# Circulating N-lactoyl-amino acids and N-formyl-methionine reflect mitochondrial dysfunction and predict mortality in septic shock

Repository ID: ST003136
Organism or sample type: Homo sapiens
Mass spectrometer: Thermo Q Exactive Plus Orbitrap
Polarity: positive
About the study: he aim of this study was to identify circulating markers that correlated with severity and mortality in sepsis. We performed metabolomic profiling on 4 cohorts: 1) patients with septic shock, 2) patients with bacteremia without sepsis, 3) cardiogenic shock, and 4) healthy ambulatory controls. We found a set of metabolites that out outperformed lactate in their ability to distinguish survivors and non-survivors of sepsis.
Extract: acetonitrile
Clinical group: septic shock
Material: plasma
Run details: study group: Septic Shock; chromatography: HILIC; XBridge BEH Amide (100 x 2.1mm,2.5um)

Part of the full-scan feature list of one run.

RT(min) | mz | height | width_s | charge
7.18 | 90.055 | 1.2e5 | 47 | -
7.18 | 239.001 | 8.3e4 | 53 | -
7.18 | 106.050 | 7.7e4 | 15 | -
7.18 | 78.046 | 5.9e4 | 19 | -
7.18 | 736.714 | 5.4e4 | 14 | -
7.20 | 196.010 | 2.7e5 | 13 | -
7.20 | 302.135 | 2.6e5 | 15 | 1
7.20 | 93.065 | 2.3e5 | 34 | -
7.20 | 242.090 | 1.8e5 | 13 | -
7.20 | 182.081 | 1.4e5 | 23 | -
7.20 | 284.995 | 1.4e5 | 50 | -
7.20 | 120.011 | 9.9e4 | 41 | -
7.20 | 120.081 | 7.3e4 | 27 | -
7.20 | 281.049 | 7.2e4 | 57 | -
7.20 | 306.977 | 6.7e4 | 42 | -
7.20 | 223.075 | 6.2e4 | 10 | -
7.20 | 199.069 | 4.6e4 | 24 | -
7.20 | 735.714 | 4.6e4 | 14 | 2
7.29 | 290.171 | 1.2e5 | 8 | -
7.35 | 184.074 | 1.6e5 | 21 | -
7.35 | 178.059 | 1.5e5 | 41 | -
7.35 | 169.058 | 9.9e4 | 47 | -
7.35 | 304.187 | 6.7e4 | 5 | -
7.35 | 185.033 | 6.3e4 | 49 | -
7.38 | 304.162 | 1.8e5 | 8 | 1
7.38 | 279.155 | 1.6e5 | 13 | -
7.38 | 359.124 | 1.5e5 | 60 | -
7.38 | 288.167 | 1.0e5 | 8 | -
7.38 | 250.892 | 6.4e4 | 54 | -
7.38 | 263.160 | 4.6e4 | 14 | -
7.40 | 290.146 | 4.9e4 | 12 | -
7.44 | 297.022 | 4.8e4 | 49 | -
7.46 | 184.108 | 1.5e5 | 14 | -
7.46 | 164.921 | 1.2e5 | 57 | -
7.46 | 276.156 | 1.1e5 | 9 | -
7.46 | 446.136 | 5.2e4 | 57 | -
7.46 | 194.033 | 5.1e4 | 35 | -
7.46 | 254.975 | 4.9e4 | 52 | -
7.48 | 375.099 | 9.3e4 | 58 | 1
7.48 | 180.895 | 5.7e4 | 54 | -
7.48 | 262.140 | 4.8e4 | 8 | -
7.51 | 144.928 | 5.8e5 | 57 | -
7.51 | 168.946 | 1.3e5 | 57 | -
7.51 | 430.162 | 7.9e4 | 63 | -
7.51 | 184.920 | 7.7e4 | 56 | -
7.51 | 78.956 | 7.4e4 | 63 | -
7.51 | 214.032 | 7.2e4 | 71 | -
7.53 | 204.148 | 3.6e5 | 13 | 1
7.53 | 172.108 | 1.2e5 | 12 | -
7.53 | 339.038 | 1.2e5 | 59 | -
7.53 | 160.902 | 1.1e5 | 56 | -
7.53 | 234.918 | 9.8e4 | 57 | -
7.53 | 142.939 | 9.8e4 | 62 | -
7.53 | 361.020 | 6.4e4 | 56 | -
7.55 | 158.129 | 1.2e5 | 13 | -
7.55 | 70.065 | 6.9e4 | 13 | -
7.55 | 71.060 | 6.6e4 | 13 | -
7.55 | 188.116 | 6.5e4 | 6 | -
7.55 | 375.224 | 5.8e4 | 6 | -
7.57 | 203.161 | 1.8e5 | 13 | -
7.57 | 203.053 | 6.1e4 | 13 | -
7.59 | 203.158 | 1.9e5 | 9 | -
7.59 | 244.166 | 1.2e5 | 13 | -
7.63 | 186.912 | 9.6e4 | 47 | -
7.66 | 399.145 | 3.3e5 | 20 | 1
7.81 | 164.930 | 3.6e5 | 46 | -
7.81 | 242.907 | 6.0e4 | 40 | -
7.83 | 175.144 | 1.2e5 | 12 | -
7.83 | 188.139 | 1.0e5 | 10 | -
7.83 | 279.686 | 7.4e4 | 18 | 2
7.83 | 236.998 | 6.9e4 | 58 | -
7.83 | 262.907 | 6.5e4 | 42 | -
7.92 | 221.150 | 3.8e5 | 9 | 1
7.92 | 289.151 | 6.1e4 | 12 | -
7.92 | 202.886 | 4.6e4 | 47 | -
7.94 | 122.081 | 1.3e6 | 74 | -
7.94 | 142.948 | 5.2e5 | 46 | -
7.94 | 180.904 | 1.4e5 | 48 | -
7.94 | 220.926 | 1.3e5 | 41 | -
7.94 | 204.134 | 1.1e5 | 10 | -
7.94 | 260.172 | 5.9e4 | 9 | -
7.94 | 293.171 | 5.5e4 | 12 | -
7.96 | 190.132 | 8.4e4 | 10 | -
7.98 | 144.113 | 9.5e4 | 11 | -
8.00 | 127.098 | 1.9e5 | 5 | -
8.00 | 174.124 | 1.3e5 | 15 | -
8.02 | 75.055 | 5.2e5 | 67 | -
8.02 | 157.108 | 6.8e4 | 5 | -
8.04 | 175.127 | 5.1e5 | 19 | -
8.04 | 88.076 | 4.8e5 | 64 | -
8.04 | 175.111 | 4.4e5 | 8 | -
8.04 | 175.094 | 1.2e5 | 12 | -
8.04 | 217.053 | 7.6e4 | 10 | -
8.04 | 520.121 | 4.8e4 | 11 | -
8.07 | 70.065 | 3.5e5 | 8 | -
8.07 | 219.083 | 2.9e5 | 9 | -
8.07 | 145.108 | 8.7e4 | 14 | -
8.07 | 235.057 | 7.4e4 | 11 | -
8.09 | 197.101 | 7.0e5 | 12 | 1
8.09 | 134.101 | 3.8e5 | 5 | -
8.09 | 177.061 | 2.0e5 | 27 | -
8.09 | 213.075 | 1.6e5 | 14 | -
8.09 | 116.066 | 5.2e4 | 10 | -
8.09 | 133.092 | 4.8e4 | 10 | -
8.11 | 176.116 | 1.3e6 | 16 | 1
8.11 | 246.181 | 7.3e5 | 6 | 1
8.11 | 158.093 | 4.4e5 | 17 | 1
8.11 | 155.079 | 2.6e5 | 34 | -
8.11 | 349.230 | 1.1e5 | 9 | -
8.11 | 157.108 | 6.8e4 | 14 | -
8.11 | 253.096 | 5.3e4 | 17 | -
8.13 | 127.098 | 6.3e5 | 11 | -
8.13 | 75.055 | 5.0e5 | 10 | 1
8.13 | 134.101 | 4.7e5 | 11 | -
8.13 | 252.134 | 2.7e5 | 9 | 1
8.13 | 112.087 | 1.2e5 | 16 | -
8.13 | 85.076 | 8.1e4 | 26 | -
8.13 | 98.060 | 8.1e4 | 45 | -
8.13 | 327.009 | 8.0e4 | 29 | -
8.13 | 273.080 | 7.9e4 | 22 | -
8.13 | 218.150 | 7.4e4 | 19 | -
8.13 | 173.103 | 5.6e4 | 21 | -
8.13 | 213.121 | 5.1e4 | 11 | -
8.13 | 114.103 | 5.1e4 | 16 | -
8.15 | 183.110 | 8.3e5 | 5 | 1
8.15 | 102.091 | 5.8e5 | 6 | -
8.15 | 175.125 | 3.7e5 | 16 | -
8.15 | 175.109 | 2.4e5 | 16 | -
8.15 | 161.059 | 8.7e4 | 5 | -
8.15 | 175.199 | 7.7e4 | 9 | -
8.15 | 345.148 | 6.5e4 | 14 | -
8.15 | 161.199 | 6.2e4 | 11 | -
8.15 | 146.081 | 6.1e4 | 494 | -
8.15 | 175.104 | 5.7e4 | 17 | -
8.15 | 117.102 | 5.6e4 | 39 | -
8.15 | 111.092 | 4.9e4 | 15 | -
8.15 | 485.143 | 4.7e4 | 12 | -
8.15 | 479.123 | 4.6e4 | 11 | -
8.17 | 98.096 | 9.3e5 | 7 | 1
8.17 | 205.092 | 3.5e5 | 11 | -
8.17 | 113.107 | 3.5e5 | 10 | 1
8.17 | 99.092 | 2.6e5 | 19 | -
8.17 | 143.118 | 1.5e5 | 10 | -
8.17 | 311.035 | 1.1e5 | 21 | -
8.17 | 175.134 | 1.1e5 | 14 | -
8.17 | 221.066 | 8.9e4 | 11 | -
8.17 | 281.087 | 7.1e4 | 11 | -
8.17 | 175.102 | 5.9e4 | 17 | -
8.17 | 439.203 | 5.4e4 | 14 | -
8.17 | 239.106 | 5.4e4 | 24 | -
8.17 | 116.075 | 5.4e4 | 33 | -
8.17 | 175.085 | 5.3e4 | 11 | -
8.17 | 477.150 | 5.1e4 | 12 | -
8.17 | 131.118 | 4.9e4 | 19 | -
8.19 | 191.077 | 1.1e6 | 20 | 1
8.19 | 144.102 | 4.9e5 | 15 | 1
8.19 | 162.126 | 4.2e5 | 11 | 1
8.19 | 116.107 | 3.7e5 | 12 | 1
8.19 | 128.071 | 2.5e5 | 25 | -
8.19 | 185.069 | 2.0e5 | 17 | -
8.19 | 359.164 | 1.9e5 | 12 | 1
8.19 | 199.084 | 1.2e5 | 9 | -
8.19 | 142.086 | 1.1e5 | 14 | -
8.19 | 303.069 | 1.1e5 | 12 | -
8.19 | 74.024 | 1.1e5 | 14 | -
8.19 | 351.198 | 1.0e5 | 7 | -
8.19 | 373.180 | 9.5e4 | 10 | -
8.19 | 293.218 | 8.4e4 | 12 | -
8.19 | 527.251 | 4.6e4 | 6 | -
8.21 | 129.102 | 4.2e5 | 21 | 1
8.21 | 207.051 | 2.4e5 | 15 | -
8.21 | 514.097 | 1.4e5 | 31 | -
8.21 | 492.115 | 1.3e5 | 33 | 1
8.21 | 190.157 | 1.1e5 | 9 | -
8.21 | 231.069 | 9.0e4 | 24 | -
8.21 | 536.078 | 8.7e4 | 22 | 1
8.21 | 171.053 | 8.5e4 | 22 | -
8.21 | 337.182 | 7.3e4 | 11 | -
8.21 | 321.249 | 7.3e4 | 6 | -
8.21 | 134.094 | 6.8e4 | 38 | -
8.21 | 528.112 | 6.1e4 | 10 | -
8.21 | 101.107 | 6.0e4 | 25 | -
8.21 | 124.039 | 5.5e4 | 115 | -
8.21 | 85.065 | 5.4e4 | 20 | -
8.21 | 375.138 | 4.9e4 | 12 | -
8.23 | 80.050 | 3.5e5 | 20 | -
8.23 | 112.076 | 7.5e4 | 15 | -
8.23 | 130.091 | 6.9e4 | 12 | -
8.25 | 260.197 | 2.4e5 | 9 | 1
8.25 | 289.053 | 1.2e5 | 21 | -
8.25 | 148.110 | 1.2e5 | 20 | -
8.25 | 161.151 | 4.9e4 | 12 | -
8.27 | 179.128 | 4.7e5 | 11 | 2
8.27 | 357.249 | 3.6e5 | 12 | 1
8.27 | 255.145 | 6.8e4 | 7 | -
8.27 | 558.060 | 4.7e4 | 24 | -
8.29 | 98.097 | 7.1e5 | 12 | -
8.29 | 97.076 | 1.0e5 | 40 | -
8.35 | 131.090 | 4.1e5 | 10 | -
8.38 | 117.074 | 4.3e5 | 43 | 1
